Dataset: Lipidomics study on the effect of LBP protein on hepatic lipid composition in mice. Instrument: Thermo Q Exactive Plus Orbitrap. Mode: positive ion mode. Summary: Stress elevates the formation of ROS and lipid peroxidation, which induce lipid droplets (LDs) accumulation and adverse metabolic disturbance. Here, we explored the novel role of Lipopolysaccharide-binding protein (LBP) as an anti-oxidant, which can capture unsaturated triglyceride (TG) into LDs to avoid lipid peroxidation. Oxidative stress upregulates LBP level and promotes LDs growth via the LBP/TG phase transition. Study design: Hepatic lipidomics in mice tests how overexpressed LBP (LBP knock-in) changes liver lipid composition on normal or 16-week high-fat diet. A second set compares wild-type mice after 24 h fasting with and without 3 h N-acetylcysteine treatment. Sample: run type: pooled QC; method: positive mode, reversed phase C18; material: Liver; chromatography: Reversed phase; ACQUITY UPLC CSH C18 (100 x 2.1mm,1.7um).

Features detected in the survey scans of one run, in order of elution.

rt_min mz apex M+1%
14.97 210.1691 6.7e5 -
14.97 739.5673 6.5e5 -
14.97 245.2274 6.1e5 -
14.97 204.6509 6.1e5 -
14.97 862.6945 6.0e5 52
14.97 251.1289 6.0e5 -
14.97 962.7819 5.9e5 81
14.97 1438.9783 5.7e5 78
14.97 599.5576 5.7e5 -
14.97 409.3843 5.4e5 -
14.97 439.2858 5.3e5 -
14.97 589.4277 5.1e5 -
14.97 617.4592 5.0e5 -
14.97 545.5100 4.8e5 -
14.97 210.4201 4.4e5 -
14.97 413.2694 4.2e5 -
14.97 867.6510 3.7e5 -
15.01 760.6480 1.1e6 58
15.01 946.7568 5.2e5 -
15.03 945.6976 1.2e6 74
15.06 977.7307 6.4e6 62
15.06 1000.8051 2.4e6 65
15.06 993.7049 1.5e6 57
15.06 917.7245 9.3e5 58
15.06 1469.9489 7.5e5 89
15.08 1464.9954 2.6e6 91
15.08 998.7903 2.0e6 -
15.08 990.7599 1.4e6 69
15.08 597.4905 1.2e6 37
15.08 774.6634 1.1e6 51
15.08 1488.9970 6.9e5 105
15.08 919.6815 5.3e5 62
15.08 779.6200 4.4e5 50
15.10 664.6634 4.4e6 45
15.10 686.6454 3.0e6 51
15.10 646.6529 1.8e6 43
15.10 839.6994 1.4e6 -
15.10 843.6505 1.0e6 57
15.10 1448.9723 5.7e5 58
15.10 855.7466 5.0e5 -
15.12 652.6633 5.6e6 45
15.12 674.6454 2.6e6 48
15.12 213.1646 2.0e6 -
15.12 552.4918 1.7e6 -
15.12 867.7085 1.6e6 -
15.12 553.4977 1.5e6 39
15.12 914.7268 1.4e6 71
15.12 201.1646 1.2e6 -
15.12 819.6494 1.1e6 55
15.12 767.6199 7.0e5 -
15.12 883.7271 4.2e5 -
15.15 1515.0105 7.4e6 93
15.15 599.5062 4.3e6 37
15.15 647.5064 2.8e6 49
15.15 862.7525 2.3e6 67
15.15 762.6637 1.8e6 52
15.15 1497.9841 1.7e6 90
15.15 1519.9656 1.6e6 98
15.15 1096.3260 1.4e6 101
15.15 1095.3291 1.2e6 -
15.15 622.6523 6.5e5 -
15.15 1541.9456 5.8e5 76
15.15 794.6395 4.2e5 -
15.17 1082.3214 7.0e6 88
15.17 1081.3127 4.2e6 -
15.17 724.6479 3.6e6 40
15.17 264.0709 2.0e6 -
15.17 263.8214 2.0e6 -
15.17 263.5714 1.8e6 -
15.17 869.6664 1.8e6 53
15.17 729.6038 1.2e6 68
15.17 264.3209 1.2e6 -
15.17 263.5803 9.9e5 -
15.17 263.8304 9.5e5 -
15.17 264.0800 8.5e5 -
15.17 888.7116 8.3e5 66
15.17 264.3298 5.3e5 -
15.17 504.3915 4.4e5 -
15.19 848.7523 2.9e6 55
15.19 870.7323 2.4e6 66
15.19 251.2015 9.4e5 -
15.19 830.7395 8.3e5 60
15.19 949.8733 7.6e5 60
15.19 661.4679 3.9e5 -
15.19 874.7295 3.8e5 -
15.21 1000.8052 6.7e6 57
15.21 993.7048 2.7e6 58
15.21 750.6636 2.1e6 54
15.21 819.5987 1.9e6 57
15.21 755.6194 6.6e5 71
15.21 778.6946 6.1e5 45
15.24 888.7681 4.6e6 61
15.24 664.6636 3.9e6 46
15.24 893.7254 3.3e6 62
15.24 1003.7469 1.9e6 67
15.24 686.6458 1.8e6 -
15.24 646.6526 1.7e6 -
15.24 970.7601 1.3e6 69
15.24 895.6818 1.2e6 66
15.24 975.7165 7.3e5 -
